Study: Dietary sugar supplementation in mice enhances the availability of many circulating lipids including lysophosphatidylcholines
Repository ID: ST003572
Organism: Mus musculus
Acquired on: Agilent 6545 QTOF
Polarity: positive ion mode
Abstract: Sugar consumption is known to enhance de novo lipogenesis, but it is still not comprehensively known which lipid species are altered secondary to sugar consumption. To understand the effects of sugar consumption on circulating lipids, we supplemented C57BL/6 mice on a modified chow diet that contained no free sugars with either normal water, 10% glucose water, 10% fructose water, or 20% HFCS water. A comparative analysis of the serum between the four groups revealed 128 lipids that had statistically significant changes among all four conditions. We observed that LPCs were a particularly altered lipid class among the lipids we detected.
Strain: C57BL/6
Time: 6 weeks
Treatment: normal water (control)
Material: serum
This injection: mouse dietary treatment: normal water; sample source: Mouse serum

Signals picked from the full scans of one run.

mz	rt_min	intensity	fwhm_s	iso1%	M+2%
597.4	9.01	5.6e2	6	-	-
642.5	9.01	2.8e2	2	-	-
219.2	9.05	4.8e2	3	-	-
1166.7	9.05	3.9e2	9	-	-
535.4	9.06	9.1e2	6	-	-
792.8	9.07	7.0e2	13	-	-
1012.7	9.07	3.4e2	6	-	-
484.4	9.08	4.3e2	2	-	-
660.8	9.08	3.6e2	3	-	-
616.5	9.08	3.0e2	2	-	-
535.9	9.10	5.7e2	5	-	-
574.4	9.10	5.0e2	5	-	-
434.8	9.10	3.5e2	13	-	-
836.8	9.10	4.7e2	15	-	-
529.4	9.10	4.0e2	5	-	-
892.5	9.11	3.5e2	4	-	-
858.7	9.11	2.8e2	5	-	-
748.8	9.12	6.7e2	10	-	-
412.9	9.13	3.8e2	8	-	-
513.9	9.15	5.2e2	7	-	-
513.4	9.18	7.7e2	7	-	-
748.8	9.23	6.4e2	4	-	-
572.4	9.26	2.9e2	7	-	-
748.8	9.27	6.0e2	2	-	-
964.7	9.27	5.2e2	4	-	-
610.8	9.28	3.3e2	20	-	-
491.4	9.29	7.7e2	6	-	-
491.9	9.29	4.3e2	4	-	-
660.8	9.30	3.9e2	14	-	-
792.8	9.30	6.9e2	16	-	-
678.5	9.30	3.8e2	9	-	-
726.8	9.30	3.4e2	10	-	-
892.5	9.30	3.4e2	13	-	-
836.8	9.31	3.6e2	11	-	-
616.5	9.31	3.2e2	6	-	-
748.8	9.32	6.3e2	5	-	-
848.5	9.33	3.1e2	12	-	-
528.4	9.34	3.3e2	7	-	-
660.8	9.35	3.8e2	11	-	-
572.4	9.35	3.6e2	9	-	-
469.4	9.38	4.1e2	6	-	-
412.9	9.38	3.4e2	18	-	-
748.8	9.39	5.5e2	5	-	-
1012.7	9.39	3.0e2	9	-	-
920.7	9.39	4.2e2	7	-	-
760.5	9.42	3.6e2	31	-	-
616.5	9.43	3.0e2	3	-	-
257.3	9.44	3.0e2	4	-	-
1122.7	9.44	2.8e2	5	-	-
487.4	9.45	1.3e3	6	-	-
424.3	9.45	8.5e2	6	-	-
221.2	9.45	6.7e2	7	-	-
748.8	9.45	6.5e2	7	-	-
209.2	9.45	3.2e2	4	-	-
430.4	9.46	1.1e3	7	35	-
430.4	9.46	1.1e3	4	35	-
244.2	9.46	5.6e2	7	-	-
175.1	9.46	5.2e2	6	-	-
181.2	9.46	4.1e2	5	-	-
228.2	9.47	2.0e3	5	15	-
193.2	9.47	8.3e2	5	-	-
211.2	9.47	7.0e2	5	-	-
226.2	9.47	6.0e2	6	-	-
163.1	9.47	3.5e2	4	-	-
250.2	9.48	7.6e2	8	-	-
540.3	9.49	6.0e2	9	52	-
198.2	9.49	5.2e2	6	-	-
488.5	9.49	4.0e2	5	-	-
227.2	9.49	3.6e2	4	-	-
334.3	9.51	5.7e2	5	-	-
876.7	9.51	3.8e2	8	-	-
554.3	9.51	3.6e2	7	-	-
456.8	9.56	3.0e2	3	-	-
724.4	9.58	5.5e2	6	-	-
748.8	9.58	5.0e2	6	-	-
1144.7	9.58	3.6e2	14	-	-
738.5	9.59	4.0e2	4	-	-
832.6	9.60	5.8e2	7	-	-
892.5	9.61	3.1e2	10	-	-
654.8	9.61	3.0e2	5	-	-
257.3	9.62	3.2e2	9	-	-
224.9	9.62	3.1e2	2	-	-
262.3	9.64	1.1e3	4	-	-
572.4	9.64	3.3e2	6	-	-
502.5	9.64	4.8e2	7	-	-
1012.7	9.64	3.6e2	14	-	-
936.6	9.64	2.9e2	6	-	-
563.6	9.65	4.2e2	20	-	-
412.9	9.65	4.1e2	15	-	-
748.8	9.68	6.2e2	5	-	-
760.5	9.69	4.6e2	8	-	-
836.8	9.69	4.2e2	91	-	-
448.4	9.71	4.6e2	5	-	-
716.4	9.73	2.8e2	10	-	-
610.8	9.73	3.4e2	14	-	-
572.4	9.73	3.4e2	11	-	-
788.6	9.74	6.5e2	7	-	-
792.8	9.75	7.0e2	24	-	-
236.9	9.75	3.4e2	6	-	-
456.8	9.75	2.8e2	3	-	-
748.8	9.76	5.7e2	3	-	-
726.8	9.76	3.3e2	3	-	-
540.3	9.77	5.6e2	5	-	-
453.3	9.77	4.6e2	8	-	-
334.3	9.77	4.4e2	5	-	-
1034.7	9.79	3.0e2	6	-	-
257.3	9.80	3.0e2	4	-	-
724.4	9.81	1.5e3	6	47	-
659.3	9.81	6.6e2	6	-	-
654.3	9.82	1.5e3	6	37	-
637.4	9.82	4.3e2	9	-	-
738.4	9.83	1.1e3	6	38	-
484.4	9.84	3.3e2	2	-	-
748.8	9.86	5.4e2	5	-	-
744.6	9.88	5.2e2	6	-	-
638.0	9.91	3.3e2	6	-	-
858.7	9.92	3.6e2	10	-	-
257.3	9.92	2.8e2	4	-	-
449.4	9.93	2.9e2	7	-	-
726.8	9.94	2.8e2	15	-	-
1144.7	9.95	3.0e2	6	-	-
760.5	9.99	3.7e2	17	-	-
748.8	10.00	4.7e2	5	-	-
700.5	10.01	7.6e2	4	-	-
716.4	10.03	4.2e2	10	-	-
1012.7	10.03	3.7e2	12	-	-
792.8	10.07	7.7e2	7	-	-
704.5	10.07	3.7e2	13	-	-
571.4	10.07	3.6e2	12	-	-
748.8	10.08	5.0e2	7	-	-
593.9	10.08	3.0e2	5	-	-
616.0	10.10	3.5e2	8	-	-
792.1	10.12	3.9e2	5	-	-
791.6	10.12	5.0e2	6	-	-
716.4	10.14	3.9e2	4	-	-
638.0	10.14	3.6e2	4	-	-
563.6	10.15	5.3e2	17	-	-
703.5	10.15	3.9e2	7	-	-
725.5	10.15	3.5e2	5	-	-
430.4	10.16	8.8e2	12	36	-
431.3	10.17	6.1e2	4	-	-
656.5	10.17	5.2e2	5	-	-
760.5	10.17	4.2e2	26	-	-
458.4	10.17	7.3e2	6	-	-
409.3	10.17	4.7e2	10	-	-
228.2	10.17	4.5e2	11	-	-
792.8	10.18	1.0e3	9	-	-
281.3	10.18	4.3e2	10	-	-
257.2	10.18	3.5e2	4	-	-
770.1	10.19	4.5e2	7	-	-
408.3	10.20	1.1e3	9	-	-
748.8	10.20	7.1e2	6	-	-
265.3	10.20	5.6e2	9	-	-
769.6	10.20	4.7e2	7	-	-
263.2	10.20	4.6e2	5	-	-
672.4	10.20	3.6e2	10	-	-
236.9	10.21	5.4e2	12	-	-
214.9	10.21	5.4e2	17	-	-
326.3	10.21	4.4e2	6	-	-
257.2	10.22	6.2e2	3	-	-
279.2	10.22	4.8e2	7	-	-
266.2	10.22	4.4e2	4	-	-
456.8	10.22	3.9e2	26	-	-
770.8	10.22	1.1e3	4	-	-
306.3	10.23	1.2e3	6	-	-
814.8	10.23	7.3e2	14	-	-
301.2	10.23	6.5e2	9	-	-
990.7	10.23	5.3e2	72	-	-
412.9	10.23	4.9e2	47	-	-
278.2	10.23	4.9e2	8	-	-
1144.7	10.23	4.6e2	7	-	-
924.8	10.23	4.2e2	6	-	-
250.2	10.23	4.1e2	5	-	-
1166.7	10.23	3.4e2	10	-	-
1034.7	10.23	3.4e2	13	-	-
404.4	10.23	3.0e2	3	-	-
396.9	10.24	1.8e3	120	-	-
594.8	10.24	1.5e3	24	-	-
616.8	10.24	1.1e3	58	-	-
1122.7	10.24	3.9e2	11	-	-
726.8	10.24	3.3e2	7	-	-
770.8	10.25	9.7e2	6	-	-
565.6	10.25	4.5e2	6	-	-
632.8	10.25	4.2e2	18	-	-
280.3	10.26	1.5e3	12	-	-
302.2	10.26	4.3e2	8	-	-
1012.7	10.26	4.1e2	16	-	-
588.8	10.26	2.9e2	7	-	-
434.8	10.27	5.3e2	20	-	-
748.0	10.27	5.9e2	9	-	-
610.8	10.27	4.2e2	8	-	-
716.4	10.27	3.4e2	18	-	-
858.7	10.27	3.1e2	13	-	-
523.3	10.28	4.3e2	2	-	-
792.8	10.29	7.8e2	29	-	-
747.5	10.29	7.6e2	6	-	-
612.5	10.32	3.1e2	6	-	-
224.9	10.33	3.6e2	15	-	-
682.8	10.35	3.7e2	9	-	-
484.4	10.36	4.8e2	38	-	-
